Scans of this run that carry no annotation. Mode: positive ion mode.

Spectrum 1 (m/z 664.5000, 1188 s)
95.0852	12
97.1007	4
109.1005	6
121.1000	5
133.0846	6
307.2604	13
309.2760	100
310.2792	23

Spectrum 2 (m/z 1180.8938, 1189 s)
83.0856	5
92.0441	15
309.2757	100
310.2792	21
329.6658	5
444.5109	5

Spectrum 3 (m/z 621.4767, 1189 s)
89.0595	14
95.0852	5
135.1159	5
309.2760	100
310.2802	31

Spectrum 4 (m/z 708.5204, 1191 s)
107.0846	4
109.1006	6
121.0997	5
133.0845	7
307.2603	33
309.2756	100
310.2808	24

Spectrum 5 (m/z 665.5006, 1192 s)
95.0852	12
109.1006	6
133.0847	7
307.2604	12
309.2758	100
310.2793	22

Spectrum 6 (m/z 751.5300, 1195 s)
307.2603	58
309.2756	100
310.2782	9
495.2897	13
497.2985	29
595.3527	7
669.9570	8
751.5277	58

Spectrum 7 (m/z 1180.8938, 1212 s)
92.0377	22
95.0853	7
309.2767	100
310.2798	22
1070.7158	6

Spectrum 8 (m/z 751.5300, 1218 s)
286.0711	6
307.2598	47
308.2635	7
309.2764	100
310.2783	29
486.4904	6
495.2903	9
497.3039	31
500.0066	6
751.5257	85

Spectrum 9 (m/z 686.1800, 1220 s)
223.0623	19
285.0082	9
299.0587	33
307.2598	28
309.2758	100
310.2786	11
355.0672	32
356.0670	9
359.0233	10
460.3603	9

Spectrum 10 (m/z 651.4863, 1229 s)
95.0852	13
146.1345	5
147.1143	5
283.2607	100
284.2635	11
307.2600	12
449.0536	6
615.4180	77
616.4199	11

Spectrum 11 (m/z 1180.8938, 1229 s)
92.0367	11
220.1603	6
253.9644	5
282.8516	6
309.2758	100
310.2790	24
676.0986	6
721.7505	5
912.9418	6
1093.0396	8

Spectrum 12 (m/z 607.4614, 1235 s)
89.0594	9
92.0370	11
95.0849	4
133.0847	6
202.9673	5
232.9892	5
283.2605	100
284.2629	9
307.2608	18
309.2762	34

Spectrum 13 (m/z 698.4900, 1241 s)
236.1462	18
379.6823	14
442.3487	22
456.3659	37
460.3581	78
461.3637	20
474.3761	100
475.3771	60
609.3041	18
666.7079	17

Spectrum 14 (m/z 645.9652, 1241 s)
92.0450	8
95.0853	13
97.1011	4
109.1008	4
133.0854	4
309.2759	100
310.2792	34

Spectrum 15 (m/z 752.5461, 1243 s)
121.1007	8
133.0845	6
307.2607	26
309.2762	100
310.2800	22
487.4593	6
654.1694	6

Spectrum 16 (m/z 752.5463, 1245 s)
109.1009	10
133.0845	9
135.1152	8
307.2604	37
309.2758	100
310.2798	10
603.1547	7
651.8896	6

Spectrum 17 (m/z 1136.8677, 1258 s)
80.9715	4
83.0858	6
92.0367	11
95.0855	6
309.2763	100
310.2790	20
599.9521	6

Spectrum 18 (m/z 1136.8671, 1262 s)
92.0442	19
95.0853	7
109.1010	5
309.2757	100
310.2786	23
401.4040	5
600.7784	5
641.6773	5
742.1200	5
901.8865	5

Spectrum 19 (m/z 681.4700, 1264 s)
57.0702	5
119.0849	8
383.1379	7
439.2001	54
440.2039	23
495.2622	100
496.2678	36
551.3218	7
605.9450	5
608.1315	5

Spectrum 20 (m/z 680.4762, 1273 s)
57.0703	6
119.0848	8
299.1379	5
383.1350	5
439.1975	53
440.2016	9
495.2605	100
496.2660	32
504.5909	5
638.4763	4

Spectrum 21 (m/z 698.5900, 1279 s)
236.1466	18
413.3215	4
442.3493	11
456.3645	15
460.3597	34
461.3652	9
474.3747	49
475.3789	15
535.4687	4
698.5869	100

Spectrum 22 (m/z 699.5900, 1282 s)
236.1475	41
337.7716	6
364.2563	6
442.3483	28
456.3630	38
460.3608	71
461.3608	23
474.3737	87
475.3759	33
699.5898	100

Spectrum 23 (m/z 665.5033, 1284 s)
95.0849	5
109.1005	5
133.0848	5
135.1154	4
309.2761	100
310.2797	18
439.1989	13
495.2585	18
496.2648	6

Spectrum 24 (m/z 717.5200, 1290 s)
239.2349	8
265.2504	12
575.4991	12
576.5026	6
577.5141	100
578.5173	42

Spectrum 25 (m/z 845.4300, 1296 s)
339.2162	11
440.2169	5
444.2152	5
457.1956	18
475.2096	100
476.2102	20
489.2278	4
782.4857	7

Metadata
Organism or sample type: Theonella swinhoei
Acquired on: Q Exactive
Sample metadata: strain: yellow chemotype; material: whole sponge extract
Data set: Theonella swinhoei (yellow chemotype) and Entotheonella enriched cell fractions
